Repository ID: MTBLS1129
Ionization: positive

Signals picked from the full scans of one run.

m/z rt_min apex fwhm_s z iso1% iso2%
732.554 8.03 5.8e3 16 - - -
538.422 8.03 1.9e4 3 1 29 -
280.095 8.03 5.2e3 31 - - -
125.082 8.04 1.7e4 2 - - -
787.601 8.04 1.6e4 42 - - -
229.139 8.04 8.6e3 2 - - -
564.439 8.07 1.2e4 5 1 30 -
798.535 8.07 6.9e3 4 - - -
560.406 8.08 1.6e4 9 1 33 -
393.216 8.08 5.7e3 3 - - -
395.219 8.08 2.9e4 3 1 18 37
865.518 8.08 7.6e3 13 - - -
586.420 8.09 1.6e4 6 1 34 -
538.341 8.09 1.2e4 18 - - -
865.521 8.09 7.0e3 18 - - -
876.572 8.09 6.7e3 3 - - -
867.538 8.09 8.2e3 27 - - -
762.608 8.10 5.2e3 8 - - -
546.391 8.12 2.2e4 4 1 35 8
229.139 8.12 6.5e3 4 - - -
361.234 8.13 2.1e4 62 - - -
682.573 8.13 8.1e3 4 1 22 -
493.314 8.13 5.0e4 60 - - -
681.575 8.13 1.9e4 3 1 44 10
793.552 8.13 1.7e4 3 - - -
568.371 8.13 1.5e4 4 1 34 -
339.181 8.13 1.5e4 4 1 16 33
790.563 8.13 1.3e4 3 1 33 -
830.560 8.13 1.3e4 4 1 36 -
796.518 8.13 1.1e4 15 1 50 -
339.286 8.13 8.9e3 10 1 23 -
337.103 8.13 6.5e3 24 - - -
247.241 8.13 6.3e3 3 1 23 -
713.441 8.13 6.1e3 38 - - -
804.549 8.14 6.1e4 3 1 35 -
768.580 8.14 5.2e4 4 1 33 13
449.286 8.14 5.1e4 65 - - -
537.338 8.14 4.2e4 25 - - -
725.829 8.14 3.6e4 3 1 11 -
265.253 8.14 3.3e4 4 1 18 -
754.537 8.14 2.8e4 3 1 38 52
850.550 8.14 2.7e4 6 1 42 10
413.266 8.14 2.6e4 13 - - -
782.851 8.14 2.6e4 3 1 7 -
848.537 8.14 2.3e4 6 1 40 -
625.391 8.14 2.1e4 17 1 34 -
816.586 8.14 2.0e4 3 1 41 34
780.836 8.14 2.0e4 3 1 8 -
666.481 8.14 2.0e4 4 1 37 -
792.584 8.14 1.7e4 3 - - -
835.660 8.14 1.6e4 4 1 50 22
741.533 8.14 1.4e4 7 - - -
301.073 8.14 1.3e4 11 1 17 -
723.495 8.14 9.4e3 4 - - -
437.193 8.14 9.3e3 9 - - -
327.225 8.14 9.1e3 3 1 21 -
378.208 8.14 8.3e3 4 1 23 -
217.107 8.14 7.6e3 6 - - -
874.551 8.14 7.1e3 6 1 35 -
724.519 8.14 6.8e3 9 - - -
744.593 8.14 6.6e3 6 - - -
483.249 8.14 6.3e3 3 1 22 -
729.584 8.14 5.8e3 11 - - -
740.556 8.14 5.8e3 4 - - -
463.202 8.14 5.7e3 4 1 24 -
283.261 8.14 5.4e3 3 - - -
808.867 8.14 5.2e3 3 - - -
766.568 8.14 4.4e4 3 1 36 -
794.587 8.14 3.1e4 3 1 32 -
495.245 8.14 2.2e4 3 - - -
380.209 8.14 1.8e4 5 1 22 38
651.566 8.14 1.4e4 3 1 43 -
751.566 8.14 1.4e4 3 1 40 24
876.567 8.14 1.1e4 4 - - -
798.537 8.14 9.8e3 5 - - -
764.549 8.14 8.7e3 3 1 32 -
385.234 8.14 8.0e3 4 1 21 -
721.475 8.14 7.6e3 4 - - -
822.532 8.14 5.6e3 8 1 36 94
405.261 8.15 3.8e4 81 - - -
581.364 8.15 3.1e4 19 1 31 7
473.265 8.15 1.6e4 5 1 22 -
878.579 8.15 6.8e3 7 1 42 15
450.290 8.15 1.1e4 48 - - -
414.269 8.15 5.9e3 17 - - -
719.630 8.16 8.0e3 4 1 52 -
136.021 8.16 6.1e3 171 - - -
512.502 8.17 9.4e3 4 1 35 -
719.624 8.17 7.8e3 3 1 53 -
365.301 8.18 5.9e3 3 1 23 -
489.359 8.19 8.1e3 27 1 21 -
590.452 8.20 5.9e3 5 1 35 -
310.310 8.21 5.7e4 3 1 19 -
494.563 8.21 1.3e4 4 1 36 -
433.269 8.21 7.2e3 18 - - -
351.287 8.21 5.7e3 3 - - -
494.568 8.21 1.2e4 3 1 42 -
284.295 8.22 4.0e4 4 1 18 2
383.203 8.22 1.3e4 28 - - -
451.316 8.22 2.6e4 3 1 21 -
788.609 8.22 1.6e4 15 - - -
473.295 8.23 5.1e4 3 1 23 4
762.588 8.24 5.3e3 15 - - -
744.594 8.24 5.2e3 4 - - -
217.104 8.24 9.6e3 7 - - -
354.284 8.25 7.5e3 82 - - -
516.386 8.26 5.5e3 23 - - -
610.575 8.27 7.0e3 3 1 41 -
229.142 8.28 1.0e4 8 - - -
247.167 8.28 6.4e3 3 - - -
336.325 8.29 1.3e4 3 1 23 -
261.130 8.29 1.0e4 16 - - -
194.154 8.30 1.9e4 193 - - -
568.427 8.30 7.8e3 3 1 43 20
217.107 8.31 1.2e4 5 - - -
217.104 8.32 1.2e4 8 - - -
428.334 8.32 9.3e3 12 1 30 10
220.023 8.32 6.0e3 12 1 14 -
450.293 8.34 8.3e3 16 1 25 -
341.303 8.36 1.5e4 3 1 20 -
425.214 8.36 1.4e4 44 1 21 -
357.138 8.37 7.9e3 78 - - -
312.091 8.37 5.8e3 3 1 23 29
685.432 8.37 1.1e4 13 1 45 11
633.148 8.38 1.4e4 2 1 56 36
371.100 8.38 6.1e3 3 - - -
355.069 8.38 5.9e3 3 1 34 -
248.055 8.38 5.1e3 30 1 17 -
522.596 8.41 1.6e4 4 1 40 9
708.503 8.41 2.1e4 18 1 42 10
428.334 8.41 7.6e3 13 - - -
299.139 8.42 9.4e3 3 - - -
663.451 8.42 1.6e4 15 - - -
149.082 8.43 6.5e3 51 - - -
280.098 8.44 5.3e3 5 - - -
217.107 8.45 1.2e4 7 - - -
776.584 8.45 6.5e3 3 1 35 -
406.265 8.45 7.7e3 15 - - -
732.558 8.46 1.7e4 4 1 42 14
737.515 8.46 6.3e3 4 1 41 -
567.379 8.47 8.8e3 3 1 35 12
688.534 8.48 2.0e4 4 1 39 9
693.489 8.48 1.0e4 4 1 43 11
644.507 8.49 2.4e4 4 1 38 -
649.464 8.49 1.8e4 4 1 36 8
209.199 8.51 2.1e4 2 - - -
284.295 8.51 1.9e4 2 - - -
332.332 8.51 1.7e4 2 - - -
167.994 8.51 8.7e3 3 - - -
605.437 8.51 3.5e4 4 1 31 -
600.482 8.51 2.7e4 4 1 32 7
628.519 8.51 5.5e3 4 1 41 -
561.412 8.52 4.2e4 3 1 31 6
517.386 8.52 4.1e4 4 1 27 5
556.457 8.52 2.3e4 4 1 33 7
229.142 8.52 1.3e4 2 - - -
584.487 8.52 9.6e3 4 1 39 -
512.430 8.52 8.7e3 4 1 31 -
427.304 8.52 7.9e3 76 - - -
788.622 8.52 7.2e3 4 - - -
473.359 8.52 1.9e4 4 1 29 -
540.460 8.52 1.3e4 4 - - -
444.332 8.52 1.2e4 20 - - -
247.163 8.52 6.6e3 3 - - -
189.112 8.52 5.3e3 122 - - -
229.139 8.54 1.1e4 2 - - -
220.026 8.54 5.9e3 3 1 19 -
165.112 8.55 5.7e3 51 - - -
229.142 8.55 1.1e4 8 - - -
413.474 8.59 3.8e4 4 1 10 -
149.023 8.59 1.9e4 4 - - -
429.240 8.59 1.0e4 4 1 26 11
121.028 8.59 5.4e3 4 - - -
413.635 8.59 5.3e3 2 - - -
150.102 8.60 6.9e3 113 - - -
393.297 8.60 5.5e3 4 1 18 -
217.104 8.61 1.5e4 21 - - -
261.133 8.61 1.2e4 5 - - -
234.040 8.61 2.3e4 150 - - -
550.627 8.61 1.0e4 5 1 38 -
247.163 8.61 6.2e3 3 - - -
236.070 8.62 6.1e3 8 - - -
401.342 8.64 8.0e3 3 1 35 -
459.301 8.66 1.1e4 3 1 31 -
220.026 8.66 7.1e3 2 - - -
481.279 8.66 6.4e3 3 1 28 -
403.239 8.66 5.5e3 3 1 29 -
504.363 8.67 5.1e3 4 - - -
784.572 8.67 5.8e3 2 - - -
406.268 8.70 5.2e3 8 - - -
220.023 8.71 6.7e3 14 1 18 -
236.070 8.74 5.3e3 26 - - -
229.142 8.75 9.5e3 4 - - -
312.325 8.83 1.7e4 4 1 21 -
441.297 8.86 1.4e4 7 1 24 -
419.317 8.86 5.6e3 7 1 31 -
162.102 8.91 5.2e3 84 - - -
576.407 8.96 7.1e3 4 - - -
304.299 9.00 4.4e4 3 - - -
209.201 9.00 2.3e4 2 - - -
332.326 9.00 1.1e4 2 - - -
312.325 9.00 9.0e3 2 - - -
280.094 9.00 7.6e3 2 - - -
310.308 9.00 7.2e3 2 - - -
425.214 9.02 1.1e4 24 - - -
229.142 9.02 8.3e3 12 - - -
537.343 9.02 6.8e3 4 - - -
220.023 9.02 6.3e3 17 - - -
576.408 9.03 7.4e3 18 - - -
229.139 9.03 8.5e3 4 - - -
165.112 9.03 5.4e3 20 - - -
361.231 9.04 6.1e3 12 - - -
405.256 9.05 1.2e4 3 - - -
537.337 9.06 6.3e3 17 - - -
217.107 9.10 1.4e4 4 - - -
149.931 9.14 2.5e4 61 - - -
147.931 9.15 2.5e4 63 - - -
229.139 9.18 8.0e3 8 - - -
488.362 9.21 5.2e3 3 - - -
220.023 9.31 5.3e3 6 - - -
576.407 9.35 5.8e3 3 - - -
493.317 9.40 1.1e4 4 - - -
576.415 9.40 5.8e3 5 1 34 10
217.104 9.40 1.5e4 35 - - -
429.371 9.44 8.8e3 3 1 32 -
209.200 9.50 2.2e4 2 - - -
284.295 9.50 1.7e4 2 - - -
332.332 9.50 1.7e4 3 - - -
393.211 9.50 1.0e4 1 - - -
140.998 9.50 1.0e4 1 - - -
312.326 9.50 9.1e3 2 - - -
338.340 9.50 8.9e3 2 - - -
310.309 9.50 7.6e3 2 - - -
316.929 9.50 6.7e3 2 - - -
217.107 9.52 1.6e4 2 - - -
220.023 9.52 6.1e3 12 1 16 -
229.139 9.52 9.9e3 10 - - -
531.406 9.54 5.6e4 4 1 34 11
493.317 9.54 1.3e4 3 - - -
581.365 9.58 5.4e3 12 - - -
576.409 9.62 6.9e3 26 - - -
229.142 9.63 9.0e3 18 - - -
124.202 9.63 8.9e3 106 - - -
220.026 9.63 5.4e3 2 - - -
532.384 9.66 7.7e3 42 - - -
166.106 9.67 1.2e4 98 - - -
229.139 9.67 8.9e3 6 - - -
429.371 9.73 5.1e3 6 1 38 -
137.107 9.75 5.5e3 145 - - -
220.023 9.79 5.7e3 7 1 15 -
217.104 9.80 1.7e4 7 - - -
416.363 9.87 8.5e3 6 1 29 -
229.139 9.92 9.0e3 3 - - -
220.023 9.93 6.1e3 3 1 17 -
229.139 9.97 9.2e3 2 - - -
304.300 10.00 4.3e4 3 - - -
338.344 10.00 1.2e4 2 - - -
312.325 10.00 1.2e4 2 - - -
310.308 10.00 8.9e3 2 - - -
140.996 10.00 7.5e3 2 - - -
280.095 10.00 6.7e3 5 1 7 -
393.207 10.00 6.6e3 3 - - -
167.990 10.00 5.3e3 1 - - -
123.092 10.01 1.8e4 145 - - -
537.339 10.01 1.0e4 59 - - -
413.265 10.01 7.8e3 60 - - -
581.365 10.01 7.0e3 34 - - -
220.026 10.01 5.8e3 15 - - -
217.104 10.01 1.7e4 11 - - -
236.070 10.02 5.1e3 28 - - -
229.142 10.03 1.0e4 23 - - -
217.107 10.03 1.7e4 2 - - -
217.104 10.07 1.7e4 2 - - -
217.107 10.10 1.7e4 1 - - -
558.484 10.12 1.4e4 5 1 36 -
518.491 10.12 7.3e3 5 1 41 -
217.104 10.17 1.7e4 7 - - -
430.378 10.19 4.8e4 5 1 20 3
236.070 10.19 5.5e3 3 - - -
220.023 10.22 5.6e3 17 1 17 -
220.026 10.23 5.3e3 6 1 17 -
236.073 10.24 5.9e3 5 - - -
576.408 10.25 6.7e3 28 - - -
165.112 10.25 5.7e3 72 - - -
217.107 10.25 1.8e4 5 - - -
236.073 10.34 6.0e3 3 - - -
532.386 10.40 5.8e3 8 1 33 -
229.139 10.40 9.0e3 4 - - -
236.070 10.42 6.2e3 11 - - -
217.107 10.45 9.5e3 3 - - -
236.073 10.46 6.9e3 4 - - -
220.026 10.47 5.6e3 6 - - -
220.023 10.47 6.1e3 2 - - -
369.352 10.50 4.4e4 2 1 34 -
279.093 10.50 4.3e4 2 1 22 -
284.294 10.50 2.1e4 3 - - -
338.341 10.50 1.2e4 1 - - -
216.924 10.50 1.1e4 2 - - -
312.324 10.50 1.0e4 2 - - -
393.208 10.50 8.3e3 3 - - -
310.308 10.50 7.3e3 2 - - -
167.994 10.50 7.2e3 2 - - -
111.091 10.51 2.3e4 4 1 8 -
783.565 10.51 7.2e3 7 - - -
150.102 10.51 9.1e3 7 - - -
109.076 10.51 8.6e3 145 - - -
97.076 10.52 1.2e4 4 - - -
102.128 10.55 3.8e4 6 1 7 -
234.037 10.56 7.8e3 2 - - -
185.115 10.57 1.1e4 3 1 10 -
149.931 10.57 1.3e4 3 - - -
437.194 10.57 9.7e3 8 - - -
488.356 10.57 6.6e3 3 - - -
254.138 10.57 5.3e3 2 - - -
361.234 10.58 2.8e4 3 - - -
106.059 10.58 2.7e4 1 - - -
359.239 10.58 1.9e4 3 1 14 -
229.142 10.58 1.5e4 1 - - -
121.966 10.58 1.2e4 2 - - -
447.903 10.58 1.1e4 3 - - -
301.074 10.58 9.3e3 3 1 21 -
326.876 10.58 9.3e3 3 - - -
218.148 10.58 8.6e3 5 - - -
425.213 10.58 8.3e3 3 - - -
441.297 10.58 6.8e3 3 1 25 -
243.941 10.58 6.5e3 3 - - -
337.102 10.58 5.7e3 1 - - -
625.390 10.58 5.1e4 2 1 27 -
118.122 10.58 3.5e4 6 - - -
669.414 10.58 2.6e4 2 - - -
138.103 10.58 1.4e4 7 - - -
532.383 10.58 1.3e4 3 - - -
713.441 10.58 1.2e4 2 1 37 -
463.218 10.58 8.3e3 2 - - -
204.123 10.58 7.4e3 2 - - -
191.128 10.58 6.7e3 6 - - -
177.112 10.58 6.4e3 6 - - -
515.891 10.58 5.2e3 2 - - -
165.112 10.59 5.0e4 2 - - -
158.963 10.59 4.2e4 3 - - -
125.086 10.59 4.2e4 6 - - -
217.104 10.59 2.5e4 5 - - -
148.086 10.59 1.8e4 3 - - -
576.409 10.59 1.4e4 3 - - -
881.750 10.59 1.3e4 3 1 48 -
189.114 10.59 1.2e4 6 - - -
620.433 10.59 1.1e4 2 - - -
907.768 10.59 8.7e3 3 1 61 -
664.464 10.59 8.2e3 2 - - -
162.103 10.59 7.5e3 7 - - -
213.112 10.59 6.9e3 3 - - -
190.108 10.59 6.7e3 6 - - -
610.184 10.59 5.9e3 3 1 58 -
393.208 10.59 3.2e4 1 - - -
826.561 10.59 3.1e4 2 - - -
309.087 10.59 2.0e4 1 - - -
848.537 10.59 1.9e4 1 - - -
163.097 10.59 1.5e4 6 - - -
828.553 10.59 1.3e4 3 - - -
327.198 10.59 7.7e3 4 - - -
768.578 10.60 4.9e4 2 - - -
766.569 10.60 4.1e4 1 - - -
723.491 10.60 3.1e4 2 - - -
912.521 10.60 2.6e4 1 - - -
494.807 10.60 2.6e4 2 - - -
437.233 10.60 2.6e4 2 1 20 -
818.591 10.60 1.6e4 2 - - -
828.538 10.60 1.5e4 3 1 53 -
896.545 10.60 1.3e4 1 - - -
344.301 10.60 1.2e4 2 - - -
802.519 10.60 6.7e3 2 - - -
792.568 10.60 5.6e4 1 1 48 -
198.940 10.60 5.6e4 2 - - -
232.927 10.60 5.5e4 2 - - -
844.535 10.60 5.4e4 2 1 41 -
772.615 10.60 5.3e4 1 1 40 64
794.594 10.60 4.7e4 2 1 17 -
474.834 10.60 4.2e4 1 - - -
779.562 10.60 4.2e4 1 - - -
391.777 10.60 4.2e4 2 2 61 -
770.613 10.60 2.8e4 1 1 45 -
392.781 10.60 2.8e4 2 - - -
745.594 10.60 2.8e4 2 - - -
763.608 10.60 2.6e4 1 - - -
385.901 10.60 2.4e4 2 - - -
405.790 10.60 2.2e4 2 1 36 -
836.609 10.60 2.1e4 2 - - -
328.897 10.60 2.0e4 1 - - -
424.775 10.60 2.0e4 2 - - -
458.853 10.60 2.0e4 1 - - -
751.539 10.60 1.9e4 2 - - -
794.071 10.60 1.8e4 1 - - -
240.965 10.60 1.7e4 1 - - -
362.886 10.60 1.7e4 1 - - -
218.911 10.60 1.7e4 2 - - -
805.570 10.60 1.6e4 1 2 95 -
871.547 10.60 1.4e4 2 - - -
234.883 10.60 1.2e4 1 - - -
199.950 10.60 1.2e4 2 - - -
872.576 10.60 1.2e4 2 - - -
